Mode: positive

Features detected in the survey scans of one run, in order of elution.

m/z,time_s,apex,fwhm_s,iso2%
597.140,232,2.4e1,4,-
110.020,232,1.4e1,7,-
566.934,233,1.2e1,3,-
587.140,233,3.4e1,3,-
145.937,233,9.1e0,5,-
568.053,234,1.4e1,5,-
633.149,235,3.2e1,3,-
664.572,235,1.0e1,4,-
227.162,235,1.4e1,2,-
609.144,236,4.7e1,3,-
515.139,236,3.4e1,3,-
111.984,236,1.4e1,4,-
186.963,237,2.3e1,3,-
640.281,237,2.0e1,4,-
757.216,238,2.8e1,4,-
353.056,238,1.6e1,3,-
112.016,238,1.4e1,9,-
102.013,238,1.1e1,5,-
102.016,239,1.0e1,4,-
114.975,239,1.0e1,5,-
432.007,240,2.6e1,5,-
582.160,240,2.5e1,3,-
154.990,240,1.0e1,6,-
436.982,240,9.1e0,4,-
435.973,240,3.3e1,6,-
726.013,240,2.8e1,3,-
112.020,240,1.9e1,4,-
353.052,241,3.7e1,5,-
186.960,241,3.0e1,5,-
652.804,242,3.8e1,3,-
115.968,242,1.0e1,4,-
100.509,242,8.1e0,3,-
561.042,242,2.6e1,2,-
158.007,242,2.5e1,16,-
660.801,242,1.5e1,3,-
632.297,242,9.1e0,4,-
568.315,243,2.4e1,4,-
1747.383,244,5.0e1,2,-
1748.364,244,2.8e1,2,-
330.552,244,2.7e1,4,-
310.040,244,2.6e1,3,-
667.082,244,2.2e1,4,-
452.226,244,2.0e1,3,-
331.550,244,1.3e1,3,-
571.080,244,1.0e1,4,-
619.080,244,5.0e1,4,-
445.116,244,2.5e1,4,-
1521.281,245,1.7e1,3,-
958.143,245,2.4e1,4,-
730.052,246,3.9e1,3,-
434.020,246,3.7e1,2,-
145.934,246,1.3e1,3,-
130.013,246,9.6e0,4,-
112.957,246,1.3e1,4,-
447.093,247,1.7e1,3,-
151.042,247,2.9e1,2,-
141.962,247,2.8e1,6,-
353.051,247,1.2e1,4,-
159.969,247,1.0e1,7,-
401.168,247,9.1e0,3,-
186.962,248,2.6e1,6,-
431.102,248,1.8e1,4,-
773.201,249,3.5e1,3,-
1129.303,249,2.4e1,3,-
603.106,249,2.1e1,2,-
1151.305,249,1.1e1,3,-
171.996,249,9.1e0,8,-
619.078,250,3.9e1,3,-
664.069,250,3.7e1,6,-
591.602,250,1.4e1,5,-
310.541,250,8.1e0,3,-
592.110,250,4.7e1,3,-
900.648,250,1.1e1,3,-
566.618,250,1.1e1,5,-
564.575,250,9.1e0,4,-
330.552,251,2.6e1,4,-
181.053,251,3.6e1,4,-
665.074,252,1.9e1,5,-
633.573,252,1.0e1,3,-
111.019,253,3.5e1,4,-
114.974,253,1.2e1,4,-
634.243,253,1.0e1,3,-
476.303,253,1.2e1,3,-
156.974,254,1.3e1,11,-
158.005,254,2.7e1,7,-
141.963,255,3.6e1,4,-
237.193,255,3.4e1,2,-
112.019,255,1.9e1,2,-
611.160,256,2.8e1,10,-
529.046,257,3.1e1,3,-
449.113,257,2.3e1,6,-
617.149,257,4.6e1,2,-
651.091,257,3.1e1,3,-
102.013,257,1.2e1,14,-
528.045,257,1.2e1,3,-
172.001,257,9.1e0,7,-
186.963,258,3.1e1,3,-
159.963,258,1.5e1,8,-
114.970,259,1.4e1,6,-
156.970,260,9.6e0,8,-
482.232,260,3.2e1,2,-
115.966,260,1.7e1,15,-
579.172,261,1.7e1,3,-
186.961,261,4.2e1,9,-
143.961,262,1.2e1,3,-
105.034,263,1.9e1,4,-
182.979,263,9.1e0,3,-
566.168,263,3.0e1,6,-
578.151,263,1.2e1,4,-
147.048,264,2.2e1,3,-
665.080,264,1.9e1,4,-
111.983,264,1.6e1,6,-
320.078,265,2.3e1,3,-
177.055,265,1.7e1,3,-
772.204,265,1.0e1,3,-
114.971,265,9.1e0,5,-
819.205,265,4.9e1,3,-
647.158,265,4.1e1,3,-
785.194,265,3.0e1,3,-
809.187,265,2.5e1,4,-
1302.248,265,2.2e1,2,-
1464.303,265,1.9e1,3,-
421.064,266,1.2e1,5,-
139.994,266,9.1e0,7,-
611.151,266,2.0e1,4,-
115.970,266,1.3e1,4,-
117.940,267,1.1e1,4,-
593.145,267,2.4e1,5,-
596.179,268,2.6e1,4,-
117.936,268,9.5e0,4,-
579.169,269,3.0e1,8,-
102.015,269,1.0e1,5,-
141.962,269,3.5e1,20,-
737.077,269,1.6e1,4,-
186.958,270,3.4e1,8,-
139.026,270,9.1e0,4,-
593.156,270,2.7e1,12,-
802.229,270,1.2e1,4,-
155.038,270,9.1e0,5,-
682.145,271,2.2e1,3,-
626.156,273,1.4e1,3,-
147.047,273,1.3e1,4,-
110.020,275,1.6e1,12,-
788.225,276,1.7e1,5,-
169.974,276,1.4e1,7,-
591.163,276,8.1e0,3,-
143.962,276,8.1e0,9,-
401.145,277,1.3e1,4,-
158.005,277,2.8e1,7,-
111.987,278,1.7e1,15,-
626.183,278,1.0e1,4,-
323.131,279,4.7e1,3,-
110.018,279,1.2e1,6,-
358.147,279,4.5e1,4,-
158.008,279,2.6e1,3,-
137.061,279,2.2e1,2,-
117.936,279,9.1e0,9,-
566.266,279,9.1e0,3,-
671.171,279,9.1e0,4,-
359.149,280,2.2e1,2,-
788.226,280,2.7e1,5,-
303.054,281,1.0e1,4,-
171.996,283,1.5e1,13,-
287.056,284,3.7e1,3,-
102.016,284,1.2e1,3,-
339.079,284,3.7e1,5,-
544.060,284,1.7e1,3,-
156.964,284,1.1e1,7,-
831.225,285,1.5e1,4,-
735.910,285,1.0e1,5,-
158.005,286,2.5e1,9,-
801.237,286,2.7e1,4,-
102.011,286,1.4e1,5,-
141.963,287,3.6e1,12,-
130.010,287,1.6e1,10,-
112.956,288,1.2e1,8,-
375.007,290,3.6e1,2,-
854.138,291,4.5e1,3,-
799.168,291,1.9e1,3,-
804.700,291,9.5e0,4,-
794.150,292,4.2e1,2,-
332.089,292,2.9e1,3,-
826.130,292,2.5e1,2,-
648.080,292,2.4e1,5,-
1565.362,292,2.1e1,3,-
398.065,292,1.1e1,4,-
413.072,293,3.6e1,2,-
809.160,293,1.9e1,5,-
771.882,293,1.7e1,3,-
824.629,293,1.6e1,3,-
414.063,293,1.6e1,3,-
769.207,293,8.4e0,3,-
625.173,293,1.7e1,7,-
156.969,293,1.2e1,5,-
171.996,293,1.0e1,4,-
348.088,294,8.1e0,3,-
509.127,294,2.5e1,4,-
577.154,295,4.7e1,15,-
141.962,295,3.5e1,5,-
596.163,296,1.2e1,4,-
100.510,296,1.2e1,13,-
207.066,297,2.9e1,4,-
182.193,299,4.3e1,5,-
158.003,299,2.4e1,8,-
115.970,299,1.5e1,10,-
145.936,299,1.1e1,3,-
700.187,299,2.0e1,2,-
112.017,300,2.2e1,27,-
102.013,300,1.3e1,5,-
189.096,301,1.9e1,4,-
155.000,301,1.1e1,4,-
638.182,302,2.9e1,2,-
371.200,302,1.4e1,4,-
139.990,302,1.0e1,7,-
739.122,302,8.1e0,3,-
655.176,303,2.3e1,4,-
172.000,303,1.7e1,7,-
111.986,305,2.0e1,17,-
130.012,305,1.4e1,3,-
579.176,305,2.1e1,5,-
509.134,305,1.5e1,4,-
351.079,306,2.1e1,5,-
117.936,306,1.1e1,6,-
127.039,306,8.1e0,3,-
143.964,307,9.1e0,4,-
141.965,307,3.3e1,5,-
569.193,307,2.4e1,5,-
787.223,308,4.3e1,4,-
169.984,308,1.6e1,4,-
186.962,309,3.5e1,13,-
639.204,311,2.1e1,5,-
145.937,311,1.7e1,4,-
141.961,312,3.0e1,6,-
503.194,312,1.9e1,3,-
130.012,313,1.1e1,5,-
105.033,314,1.8e1,4,-
159.971,314,1.0e1,7,-
452.016,314,8.2e0,4,-
123.046,315,1.3e1,3,-
114.970,315,1.0e1,12,-
141.963,316,3.6e1,15,-
158.007,316,2.6e1,16,-
110.019,317,1.6e1,10,-
1530.313,318,4.6e1,2,44
522.254,318,1.6e1,3,-
1036.200,318,1.5e1,3,-
1010.211,318,1.1e1,2,-
757.194,318,3.1e1,5,-
633.080,318,3.1e1,4,-
525.136,318,2.9e1,3,-
590.087,318,2.5e1,3,-
1478.376,318,1.2e1,2,-
589.076,319,2.3e1,4,-
1501.311,319,1.4e1,3,-
186.960,319,3.4e1,4,-
829.184,319,2.4e1,4,-
115.967,320,1.2e1,11,-
215.184,320,1.1e1,3,-
845.216,320,3.5e1,2,-
195.142,321,2.2e1,3,-
130.012,321,1.3e1,16,-
149.137,321,1.4e1,3,-
139.028,322,8.1e0,4,-
145.934,323,1.6e1,4,-
186.964,324,3.5e1,6,-
112.960,324,1.5e1,8,-
143.965,325,1.1e1,4,-
139.987,325,1.6e1,7,-
186.960,327,4.7e1,6,-
719.230,327,2.2e1,4,-
102.016,328,1.6e1,12,-
100.510,329,1.2e1,9,-
744.210,330,2.3e1,3,-
159.969,330,1.3e1,11,-
114.978,330,1.0e1,3,-
141.964,331,4.1e1,13,-
186.962,331,3.7e1,5,-
112.017,331,2.5e1,16,-
771.213,332,3.3e1,3,-
715.201,333,1.8e1,5,-
111.984,333,2.0e1,6,-
801.234,334,4.5e1,5,-
115.969,335,1.9e1,10,-
142.963,335,1.0e1,5,-
171.994,336,1.5e1,8,-
145.931,336,1.3e1,6,-
112.963,338,1.7e1,6,-
660.197,338,1.5e1,4,-
493.142,340,2.7e1,5,-
567.179,341,3.1e1,3,-
182.963,341,1.0e1,4,-
114.969,341,9.1e0,6,-
186.960,341,4.1e1,17,-
143.042,341,8.1e0,9,-
182.983,342,1.3e1,5,-
739.193,342,1.2e1,3,-
112.960,342,9.1e0,5,-
423.183,343,1.5e1,3,-
772.225,345,2.7e1,3,-
285.175,345,1.6e1,3,-
112.020,346,1.9e1,7,-
213.153,346,4.5e1,3,-
411.042,347,3.5e1,4,-
271.194,348,3.0e1,3,-
451.260,348,1.6e1,4,-
666.220,348,1.5e1,4,-
579.132,348,2.7e1,6,-
595.295,349,1.8e1,3,-
156.975,349,1.0e1,3,-
817.216,349,8.1e0,3,-
227.027,351,1.5e1,3,-
102.015,351,1.5e1,5,-
171.998,351,1.3e1,4,-
117.937,351,1.1e1,6,-
141.962,352,4.4e1,23,-
115.968,352,1.6e1,12,-
110.019,353,3.0e1,21,-
1505.226,353,8.5e0,4,-
139.043,354,2.8e1,5,-
121.029,354,2.0e1,4,-
112.962,354,1.2e1,9,-
186.963,355,5.0e1,5,-
114.974,356,1.5e1,7,-
159.967,357,1.3e1,4,-
169.987,357,9.1e0,4,-
111.985,357,2.3e1,3,-
139.988,358,1.3e1,5,-
156.969,358,1.7e1,4,-
100.510,359,1.5e1,21,-
115.965,360,1.8e1,3,-
143.044,360,1.0e1,5,-
236.947,360,9.1e0,6,-
130.014,361,1.7e1,4,-
145.931,361,1.5e1,7,-
111.521,361,8.1e0,13,-
141.965,362,4.2e1,15,-
139.993,362,1.4e1,11,-
143.041,362,8.1e0,8,-
469.115,363,1.2e1,3,-
599.124,363,1.3e1,3,-
115.964,364,1.1e1,5,-
353.088,364,1.1e1,4,-
117.964,366,1.2e1,4,-
186.957,366,4.2e1,6,-
145.930,366,1.5e1,4,-
116.976,366,8.1e0,7,-
258.893,367,8.1e0,4,-
154.995,368,1.6e1,8,-
110.022,368,1.5e1,4,-
186.963,368,5.0e1,8,-
159.967,368,1.4e1,3,-
130.012,369,2.0e1,12,-
145.933,369,1.4e1,9,-
169.982,370,2.1e1,17,-
111.519,371,1.0e1,6,-
112.961,371,1.5e1,11,-
158.006,372,3.0e1,27,-
115.969,373,1.7e1,13,-
823.354,373,1.2e1,3,-
643.158,373,8.1e0,4,-
156.968,374,1.3e1,5,-
141.959,374,3.0e1,3,-
115.077,375,1.0e1,4,-
100.509,376,1.8e1,4,-
689.211,377,4.3e1,4,-
126.959,378,9.1e0,13,-
179.147,379,2.7e1,4,-
111.985,379,2.5e1,15,-
613.168,379,2.7e1,4,-
161.135,379,2.2e1,3,-
215.167,379,1.0e1,2,-
156.974,380,1.6e1,5,-
241.894,380,1.0e1,3,-
614.164,380,8.1e0,3,-
139.986,380,1.7e1,4,-
111.521,380,9.0e0,4,-
131.972,380,8.1e0,5,-
669.188,381,3.4e1,4,-
141.965,381,4.3e1,4,-
145.936,381,1.3e1,3,-
159.972,382,1.6e1,5,-
149.955,382,8.1e0,4,-
112.963,382,1.8e1,8,-
115.966,383,1.5e1,7,-
156.969,383,1.4e1,4,-
143.963,383,1.3e1,8,-
184.986,383,9.7e0,6,-
102.015,384,1.7e1,4,-
139.989,385,1.6e1,7,-
169.978,385,1.5e1,2,-
236.939,385,8.1e0,4,-
139.024,386,8.3e0,4,-
115.970,387,1.5e1,8,-
166.088,389,1.3e1,3,-
236.945,389,1.0e1,5,-
321.178,389,9.1e0,4,-
114.973,389,1.5e1,12,-
184.981,389,1.2e1,4,-
158.009,390,2.8e1,12,-
182.982,390,1.1e1,4,-
